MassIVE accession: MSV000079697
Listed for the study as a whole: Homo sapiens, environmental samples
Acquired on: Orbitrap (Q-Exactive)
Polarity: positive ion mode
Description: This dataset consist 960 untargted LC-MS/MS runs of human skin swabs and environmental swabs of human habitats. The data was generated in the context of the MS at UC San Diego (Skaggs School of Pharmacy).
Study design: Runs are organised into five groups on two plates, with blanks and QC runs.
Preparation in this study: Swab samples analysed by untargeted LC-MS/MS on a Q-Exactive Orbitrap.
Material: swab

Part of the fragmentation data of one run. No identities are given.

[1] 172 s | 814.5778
> 81.035  1
> 114.092  1
> 181.052  1
> 814.577  100

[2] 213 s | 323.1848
> 93.070  53
> 95.050  52
> 95.086  58
> 99.044  72
> 107.086  54
> 109.065  58
> 123.081  54
> 125.096  48
> 137.096  48
> 323.188  100

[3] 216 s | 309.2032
> 99.044  100
> 107.050  58
> 107.086  64
> 109.065  64
> 123.081  77
> 125.096  66
> 137.060  74
> 162.068  64
> 163.112  60
> 291.200  83

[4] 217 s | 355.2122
> 95.050  55
> 95.086  55
> 107.086  67
> 114.092  83
> 123.080  53
> 125.096  79
> 137.060  82
> 291.200  53
> 327.123  61
> 355.217  100

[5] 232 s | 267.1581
> 81.071  15
> 93.070  16
> 95.086  17
> 99.044  17
> 107.086  19
> 121.101  16
> 123.081  14
> 209.117  21
> 249.148  15
> 267.157  100

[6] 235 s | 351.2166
> 81.071  14
> 95.086  16
> 99.044  21
> 107.086  19
> 109.065  18
> 111.081  14
> 119.086  14
> 123.081  23
> 125.096  19
> 351.220  100

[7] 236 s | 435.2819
> 95.086  6
> 99.045  6
> 107.086  6
> 114.092  6
> 125.096  9
> 149.096  5
> 153.091  5
> 167.070  6
> 209.080  5
> 435.279  100

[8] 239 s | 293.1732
> 81.071  36
> 93.070  44
> 95.086  43
> 99.045  41
> 99.081  42
> 107.086  53
> 109.065  30
> 123.081  44
> 125.096  32
> 293.177  100

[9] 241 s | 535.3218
> 89.060  4
> 107.086  6
> 114.092  7
> 123.081  4
> 125.096  8
> 137.060  7
> 227.127  5
> 309.168  5
> 335.182  6
> 535.329  100

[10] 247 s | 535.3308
> 107.086  8
> 109.065  6
> 111.081  6
> 123.081  7
> 125.096  12
> 137.060  6
> 213.111  6
> 335.182  7
> 419.243  6
> 535.329  100

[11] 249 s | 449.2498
> 93.070  65
> 95.086  62
> 99.044  72
> 107.086  76
> 114.091  80
> 123.081  73
> 125.096  100
> 193.121  68
> 227.131  89
> 415.234  63

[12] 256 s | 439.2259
> 81.071  9
> 93.070  9
> 95.086  11
> 99.045  8
> 107.086  9
> 109.101  9
> 125.096  8
> 163.111  8
> 211.094  9
> 439.228  100
